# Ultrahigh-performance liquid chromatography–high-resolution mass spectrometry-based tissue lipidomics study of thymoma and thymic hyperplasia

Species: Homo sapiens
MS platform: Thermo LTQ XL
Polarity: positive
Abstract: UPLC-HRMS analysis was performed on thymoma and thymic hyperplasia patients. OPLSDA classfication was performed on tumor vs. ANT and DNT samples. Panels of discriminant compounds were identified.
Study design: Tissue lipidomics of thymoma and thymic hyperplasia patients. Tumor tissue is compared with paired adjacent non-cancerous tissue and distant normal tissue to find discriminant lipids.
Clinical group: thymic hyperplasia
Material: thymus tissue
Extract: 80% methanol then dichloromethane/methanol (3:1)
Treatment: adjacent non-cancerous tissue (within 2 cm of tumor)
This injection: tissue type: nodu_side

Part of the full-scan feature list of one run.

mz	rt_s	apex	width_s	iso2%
198.694	32	1.4e4	15	-
269.087	32	1.3e4	5	-
490.318	32	1.2e4	4	-
467.243	32	1.0e4	5	-
173.078	33	4.9e4	4	-
409.181	33	4.4e4	6	-
292.180	33	4.1e4	6	-
437.233	33	3.8e4	5	-
268.180	33	3.8e4	4	-
196.810	33	3.4e4	8	-
182.081	33	3.0e4	8	-
462.859	33	2.7e4	4	-
136.061	33	2.5e4	5	-
226.951	33	2.4e4	5	-
273.493	33	2.4e4	7	-
566.886	33	2.3e4	5	-
239.148	33	2.3e4	6	-
122.080	33	2.2e4	6	-
453.206	33	2.2e4	5	-
393.213	33	2.2e4	5	-
368.869	33	2.1e4	5	-
582.859	33	2.1e4	4	-
415.166	33	2.1e4	5	-
378.899	33	1.7e4	5	-
403.189	33	1.3e4	9	-
289.161	33	1.1e4	4	-
965.400	33	1.1e4	6	-
288.252	33	1.1e4	16	-
415.173	33	1.0e4	5	-
231.119	33	9.7e3	4	-
202.180	33	9.1e3	6	-
290.033	33	9.1e3	5	-
157.170	33	8.8e3	5	-
622.397	33	7.0e3	5	-
534.344	33	6.9e3	4	-
229.154	33	6.9e3	6	-
365.156	33	6.6e4	5	-
306.263	33	6.5e4	4	-
321.130	33	6.2e4	5	-
235.180	33	5.9e4	5	-
277.104	33	5.9e4	4	-
123.055	33	5.0e4	7	-
256.175	33	4.7e4	6	-
176.936	33	3.2e4	5	-
105.103	33	3.2e4	6	-
169.076	33	2.9e4	4	-
326.885	33	2.3e4	4	-
150.058	33	2.2e4	7	-
331.208	33	1.9e4	4	-
160.133	33	1.6e4	6	-
258.110	33	1.3e4	14	-
453.213	33	1.3e4	9	-
333.187	33	1.2e4	4	-
598.833	33	1.2e4	4	-
205.097	33	1.1e4	4	-
170.032	33	1.1e4	4	-
319.171	33	1.0e4	4	-
541.260	33	9.9e3	4	-
245.135	33	8.5e3	4	-
497.239	33	8.4e3	4	-
283.174	33	6.3e3	5	-
190.912	34	7.0e4	5	-
516.329	34	5.2e4	4	-
195.122	34	3.9e4	5	-
120.065	34	3.7e4	6	-
448.230	34	3.5e4	3	-
106.049	34	2.6e4	9	-
541.210	34	2.3e4	5	-
133.096	34	2.3e4	5	-
186.148	34	2.1e4	4	-
188.175	34	1.9e4	6	-
198.696	34	1.9e4	5	-
143.048	34	1.9e4	7	-
158.117	34	1.4e4	11	-
105.041	34	1.3e4	5	-
513.292	34	1.3e4	4	-
233.078	34	1.2e4	4	-
284.206	34	1.2e4	4	-
222.196	34	1.2e4	5	-
212.148	34	1.1e4	7	-
216.063	34	7.0e3	6	-
544.360	35	5.4e4	3	-
106.950	35	4.2e4	4	-
334.294	35	3.6e4	4	-
148.060	35	3.6e4	8	-
476.261	35	3.1e4	4	-
230.175	35	2.3e4	4	-
474.282	35	1.6e4	9	-
790.376	35	1.4e4	3	-
244.191	35	1.4e4	5	-
229.141	35	1.3e4	4	-
175.119	36	5.6e4	14	-
823.363	36	3.3e4	4	-
541.324	36	2.4e4	7	-
243.207	36	1.9e4	5	-
198.688	36	1.8e4	16	-
214.180	36	1.7e4	4	-
432.286	36	1.5e4	4	-
461.257	36	1.4e4	7	-
475.277	36	1.4e4	4	-
200.164	36	1.2e4	5	-
258.206	36	1.1e4	9	-
224.185	36	8.6e3	4	-
115.086	36	5.0e3	6	-
270.316	37	4.0e4	7	-
526.288	37	3.8e4	6	-
274.304	37	3.1e4	8	-
432.196	37	2.2e4	5	-
432.191	37	2.0e4	7	-
460.237	37	1.6e4	9	-
460.245	37	1.5e4	8	-
526.296	37	1.4e4	8	-
260.259	37	1.2e4	5	-
110.059	37	7.4e3	18	-
274.296	38	6.4e4	8	-
274.292	38	6.3e4	8	-
274.252	38	5.7e4	7	-
851.393	38	5.2e4	6	-
818.407	38	5.0e4	6	-
196.814	38	3.9e4	6	-
460.280	38	3.7e4	10	-
274.236	38	3.6e4	8	-
406.351	38	3.1e4	7	-
689.495	38	3.0e4	4	-
437.199	38	2.8e4	6	-
274.207	38	2.2e4	4	-
274.334	38	1.9e4	6	-
275.260	38	1.5e4	5	-
384.307	38	1.5e4	5	-
274.164	38	1.5e4	6	-
274.357	38	1.5e4	7	-
463.274	38	1.2e4	5	-
156.076	38	1.1e4	14	-
151.035	39	3.8e4	10	-
296.255	39	3.0e4	4	-
189.097	39	2.9e4	6	-
503.308	39	2.8e4	9	-
198.692	39	2.7e4	12	-
433.251	39	2.2e4	9	-
108.060	39	2.2e4	6	-
275.262	39	2.0e4	7	-
794.758	39	1.8e4	13	-
429.077	39	1.7e4	9	-
616.417	39	1.4e4	5	-
460.234	39	1.4e4	8	-
196.894	39	1.3e4	4	-
416.202	39	1.1e4	10	-
198.699	39	1.1e4	12	-
554.526	39	1.1e4	4	-
196.734	39	1.1e4	4	-
463.278	39	9.4e3	9	-
275.283	40	6.0e4	7	-
196.813	40	4.6e4	4	-
283.741	40	3.9e4	7	-
147.112	40	3.8e4	13	-
555.523	40	3.4e4	5	-
244.263	40	2.9e4	6	-
275.290	40	2.9e4	6	-
732.499	40	2.2e4	5	-
455.175	40	1.2e4	7	-
242.211	40	9.2e3	4	-
291.242	40	8.8e3	6	-
315.239	40	8.0e3	14	-
275.270	41	6.2e4	7	-
432.257	41	4.9e4	6	-
415.197	41	2.1e4	7	-
432.267	41	2.1e4	9	-
214.252	41	2.0e4	5	-
504.293	41	1.7e4	7	-
435.244	41	1.5e4	10	-
564.193	41	1.5e4	4	-
965.412	41	1.3e4	12	-
274.868	41	1.1e4	4	-
115.068	41	1.1e4	9	-
275.296	41	1.0e4	6	-
483.247	41	9.5e3	4	-
244.227	41	9.5e3	6	-
198.684	41	8.8e3	17	-
1142.275	41	8.3e3	9	-
274.609	41	7.3e3	4	-
546.317	41	7.2e3	4	-
200.237	41	6.6e4	5	-
304.299	41	1.3e4	5	-
529.325	41	1.2e4	9	-
617.866	41	1.2e4	10	-
241.355	41	1.0e4	8	-
223.063	41	9.5e3	9	-
474.286	41	8.5e3	11	-
180.081	41	7.7e3	9	-
600.424	41	6.3e3	4	-
316.284	42	6.0e4	6	-
288.289	42	5.1e4	5	-
518.284	42	1.7e4	8	-
186.221	42	1.6e4	5	-
439.189	42	1.5e4	5	-
686.457	42	9.9e3	4	-
274.165	42	9.1e3	4	-
858.221	42	6.7e3	7	-
196.816	43	3.9e4	13	-
278.247	43	1.6e4	6	-
117.138	43	1.2e4	15	-
291.272	43	7.9e3	5	-
450.202	43	7.7e3	5	-
315.092	43	6.2e3	5	-
196.737	43	5.0e3	6	-
707.236	44	2.2e4	6	-
332.118	44	2.0e4	6	-
294.206	44	1.5e4	5	-
294.242	44	1.2e4	8	-
286.237	44	1.1e4	6	-
646.145	44	9.4e3	12	-
636.163	44	6.9e3	8	-
397.199	44	5.8e3	5	-
678.175	44	5.6e3	6	-
692.153	44	5.3e3	6	-
614.179	45	7.2e4	6	-
112.086	45	6.3e4	9	-
676.231	45	5.2e4	6	-
631.161	45	3.3e4	6	-
684.161	45	3.2e4	6	-
632.168	45	3.1e4	7	-
664.158	45	1.9e4	16	-
700.135	45	1.5e4	6	-
716.506	45	1.4e4	5	-
314.268	45	1.3e4	13	-
103.130	45	1.2e4	6	-
708.284	45	1.1e4	4	-
268.227	45	8.1e3	6	-
635.156	45	7.5e3	6	-
339.300	45	6.8e3	5	-
932.236	45	6.1e3	6	-
182.103	45	5.4e3	6	-
154.046	45	3.7e3	4	-
343.331	46	7.2e4	7	-
111.091	46	5.0e4	8	-
115.122	46	4.1e4	7	-
130.158	46	3.8e4	6	-
137.045	46	3.6e4	9	-
619.161	46	1.9e4	13	-
314.341	46	1.6e4	6	-
522.256	46	1.5e4	5	-
638.327	46	1.3e4	6	-
376.320	46	1.3e4	5	-
616.459	46	1.1e4	5	-
163.116	46	6.7e3	6	-
315.300	46	6.6e3	5	-
258.279	47	6.9e4	6	-
280.263	47	5.3e4	6	-
275.211	47	3.6e4	6	-
576.408	47	2.4e4	6	-
317.114	47	2.3e4	4	-
301.141	47	2.1e4	4	-
498.256	47	1.6e4	6	-
286.274	47	1.5e4	5	-
620.433	47	1.5e4	6	-
318.240	47	1.5e4	4	-
328.357	47	1.4e4	4	-
269.248	47	1.4e4	5	-
572.434	47	1.2e4	4	-
314.305	47	1.1e4	5	-
553.311	47	1.1e4	5	-
597.337	47	7.7e3	6	-
344.315	47	7.6e3	5	-
543.323	47	7.4e3	8	-
537.338	47	7.0e3	4	-
242.284	47	6.7e3	4	-
369.346	47	5.9e3	4	-
674.501	47	5.2e3	6	-
340.284	47	4.1e3	5	-
427.066	48	6.2e4	5	-
324.216	48	4.2e4	5	-
434.168	48	3.1e4	3	-
468.307	48	2.4e4	6	-
568.337	48	2.4e4	6	-
493.312	48	2.3e4	5	-
484.383	48	1.9e4	6	-
205.085	48	1.4e4	5	-
528.408	48	1.3e4	6	-
151.035	48	1.3e4	12	-
334.213	48	1.2e4	5	-
316.320	48	1.2e4	5	-
429.063	48	1.1e4	4	-
516.386	48	9.6e3	5	-
392.315	48	8.6e3	4	-
342.299	48	8.2e3	8	-
546.279	48	7.0e3	4	-
449.286	49	5.0e4	4	-
428.336	49	4.9e4	4	-
384.310	49	4.5e4	4	-
472.362	49	4.0e4	5	-
405.260	49	3.4e4	5	-
522.280	49	2.6e4	6	-
421.233	49	2.0e4	6	-
799.325	49	1.9e4	5	-
440.357	49	1.9e4	5	-
297.082	49	1.6e4	5	-
509.285	49	1.5e4	6	-
1007.260	49	1.1e4	5	-
354.336	49	1.1e4	6	-
325.320	49	9.7e3	6	-
474.259	49	6.0e3	6	-
1027.574	50	3.2e4	5	-
540.246	50	2.7e4	5	-
465.260	50	2.3e4	5	-
977.559	50	2.2e4	6	-
352.305	50	1.7e4	5	-
396.331	50	1.6e4	5	-
1001.558	50	1.4e4	6	-
1117.458	50	1.3e4	5	-
678.479	50	1.1e4	4	-
361.273	50	9.3e3	5	-
1135.505	50	8.7e3	4	-
542.424	50	7.0e3	4	-
502.185	50	6.0e3	6	-
722.501	50	5.0e3	4	-
372.346	50	4.3e3	4	-
953.558	51	2.6e4	5	-
418.388	51	2.5e4	5	-
1045.623	51	2.0e4	4	-
125.574	51	1.6e4	5	-
284.294	51	1.5e4	7	-
572.255	51	1.5e4	7	-
308.279	51	1.4e4	5	-
590.423	51	1.2e4	7	-
558.293	51	1.0e4	5	-
390.320	51	9.3e3	6	-
620.164	51	9.0e3	17	-
1029.591	52	5.5e4	5	-
284.331	52	4.3e4	5	-
542.320	52	2.7e4	11	-
678.210	52	2.4e4	14	-
503.312	52	2.4e4	5	-
342.372	52	2.3e4	5	-
505.299	52	2.0e4	5	-
929.558	52	1.8e4	5	-
546.397	52	1.3e4	5	-
1093.463	52	1.0e4	4	-
550.288	52	7.7e3	5	-
108.955	52	6.9e3	4	-
198.702	52	6.4e3	11	-
1142.259	52	5.7e3	8	-
122.125	52	5.1e3	17	-
108.844	52	5.4e4	4	-
119.574	52	2.3e4	6	-
130.086	52	1.8e4	8	-
1047.635	52	1.3e4	5	-
429.084	52	1.3e4	5	-
732.543	52	9.2e3	5	-
385.349	52	6.8e3	15	-
755.182	52	4.8e3	6	-
106.177	53	4.2e4	4	-
479.278	53	3.3e4	5	-
548.254	53	3.1e4	6	-
516.247	53	2.7e4	6	-
337.273	53	1.7e4	6	-
688.517	53	1.3e4	5	-
508.337	53	1.3e4	5	-
794.768	53	1.1e4	11	-
312.289	53	1.0e4	4	-
403.184	53	8.8e3	23	-
119.825	53	6.2e3	5	-
227.201	53	5.6e3	5	-
196.895	53	5.0e3	19	-
286.310	54	6.9e4	5	-
303.232	54	3.7e4	5	-
478.330	54	2.6e4	6	-
196.815	54	2.5e4	5	-
478.345	54	2.4e4	6	-
548.298	54	1.1e4	5	-
291.253	54	8.4e3	8	-
113.095	54	8.4e3	4	-
198.684	54	4.8e3	9	-
556.440	55	3.8e4	6	-
982.595	55	3.6e4	5	-
466.292	55	2.7e4	5	-
600.466	55	2.3e4	5	-
483.149	55	1.9e4	4	-
530.341	55	1.8e4	6	-
644.492	55	1.8e4	5	-
501.085	55	1.7e4	4	-
198.696	55	1.6e4	8	-
335.257	55	1.3e4	5	-
445.118	55	8.6e3	5	-
322.295	55	8.5e3	4	-
494.419	55	5.6e3	5	-
572.369	56	5.5e4	6	-
399.394	56	3.5e4	5	-
1007.607	56	3.0e4	5	-
336.325	56	2.1e4	6	-
273.663	56	1.9e4	4	-
546.317	56	1.8e4	5	-
973.621	56	1.6e4	6	-
242.284	56	1.5e4	5	-
1023.632	56	1.5e4	9	-
198.694	56	1.4e4	18	-
1031.605	56	8.6e3	9	-
371.362	56	8.3e3	12	-
344.315	56	5.9e3	6	-
492.307	56	5.8e3	6	-
512.414	57	5.0e4	6	-
